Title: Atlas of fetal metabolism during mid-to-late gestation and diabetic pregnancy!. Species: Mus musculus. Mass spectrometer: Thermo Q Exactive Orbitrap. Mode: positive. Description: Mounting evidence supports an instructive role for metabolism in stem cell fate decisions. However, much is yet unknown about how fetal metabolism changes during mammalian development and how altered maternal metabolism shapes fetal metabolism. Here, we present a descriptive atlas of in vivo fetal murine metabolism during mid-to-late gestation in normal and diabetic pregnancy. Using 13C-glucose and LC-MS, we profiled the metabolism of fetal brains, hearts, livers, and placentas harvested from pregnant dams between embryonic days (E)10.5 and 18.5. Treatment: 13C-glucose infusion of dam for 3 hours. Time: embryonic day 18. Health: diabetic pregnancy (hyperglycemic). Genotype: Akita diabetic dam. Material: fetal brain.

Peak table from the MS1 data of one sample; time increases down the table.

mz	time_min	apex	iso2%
136.9497	11.57	8.2e3	-
585.9585	11.57	5.9e3	-
313.9829	11.57	5.1e3	-
163.0326	11.63	1.3e4	-
197.0084	11.63	1.1e4	-
212.0692	11.63	9.6e3	-
319.1603	11.63	9.4e3	-
375.9370	11.63	7.6e3	-
212.0330	11.63	7.3e3	-
216.1228	11.63	6.0e3	-
400.8864	11.63	5.6e3	-
128.9536	11.70	4.2e4	-
122.0064	11.70	3.0e4	-
217.9499	11.70	2.4e4	-
220.9249	11.70	2.4e4	-
162.9289	11.70	2.1e4	-
120.9724	11.70	2.1e4	-
144.9273	11.70	2.1e4	-
203.0525	11.70	1.8e4	-
186.9439	11.70	1.7e4	-
275.0905	11.70	1.6e4	-
203.9556	11.70	1.5e4	-
256.0586	11.70	1.5e4	-
223.9541	11.70	1.4e4	-
168.9458	11.70	1.4e4	-
202.9215	11.70	1.3e4	-
297.9603	11.70	9.7e3	-
180.0617	11.70	9.5e3	-
180.9038	11.70	7.9e3	-
185.9902	11.70	6.7e3	-
250.9938	11.70	6.6e3	-
143.0484	11.70	5.3e3	-
193.0946	11.75	4.7e4	-
209.0687	11.75	2.9e4	-
274.0565	11.75	1.3e4	-
487.2124	11.75	1.1e4	-
96.9577	11.75	1.0e4	-
198.0008	11.75	1.0e4	-
277.0944	11.75	1.0e4	-
202.0684	11.75	9.8e3	-
222.9204	11.75	9.4e3	-
219.9829	11.75	7.8e3	-
405.1988	11.75	7.7e3	-
177.9935	11.75	7.1e3	-
112.0508	11.75	6.6e3	-
274.9935	11.75	6.1e3	-
242.1575	11.75	6.1e3	-
325.1599	11.81	8.6e4	-
284.1963	11.81	1.8e4	-
291.0681	11.81	1.3e4	-
290.0339	11.81	9.6e3	-
274.1756	11.81	7.2e3	-
273.9595	11.81	7.0e3	-
396.9154	11.81	6.7e3	-
251.1597	11.86	1.2e5	16
257.1530	11.86	6.8e4	-
257.1797	11.86	4.8e4	-
347.1416	11.86	2.6e4	-
84.0810	11.86	2.5e4	-
254.1696	11.86	1.9e4	-
147.0634	11.92	7.3e4	-
209.0746	11.92	6.8e4	-
260.1713	11.92	4.6e4	-
231.0689	11.92	3.7e4	-
266.0784	11.92	3.2e4	-
138.0742	11.92	2.8e4	-
249.0670	11.92	2.2e4	-
225.0520	11.92	2.2e4	-
311.0349	11.92	1.8e4	-
289.0408	11.92	1.5e4	-
268.1626	11.92	1.5e4	-
256.1753	11.92	1.2e4	-
250.0505	11.98	8.8e4	-
147.1288	11.98	7.7e4	-
210.1085	11.98	6.9e4	-
267.1123	11.98	6.1e4	-
226.0859	11.98	6.0e4	-
123.5944	11.98	5.7e4	-
289.0529	11.98	4.6e4	-
229.1542	11.98	4.6e4	-
267.0587	11.98	2.7e4	-
363.0460	11.98	2.4e4	-
353.1464	11.98	2.4e4	-
377.1613	11.98	1.4e4	-
369.0557	11.98	1.3e4	-
447.0319	11.98	1.1e4	-
89.1078	11.98	9.5e3	-
185.0685	12.03	1.7e5	-
337.1816	12.03	1.5e5	-
315.1872	12.03	1.3e5	12
147.1174	12.03	1.3e5	-
84.0812	12.03	1.3e5	-
359.1635	12.03	8.9e4	-
255.0971	12.03	8.7e4	-
147.1382	12.03	6.9e4	-
251.1347	12.03	6.6e4	-
331.1644	12.03	6.6e4	-
461.2923	12.03	6.5e4	-
413.1636	12.03	6.2e4	-
267.0711	12.03	5.2e4	-
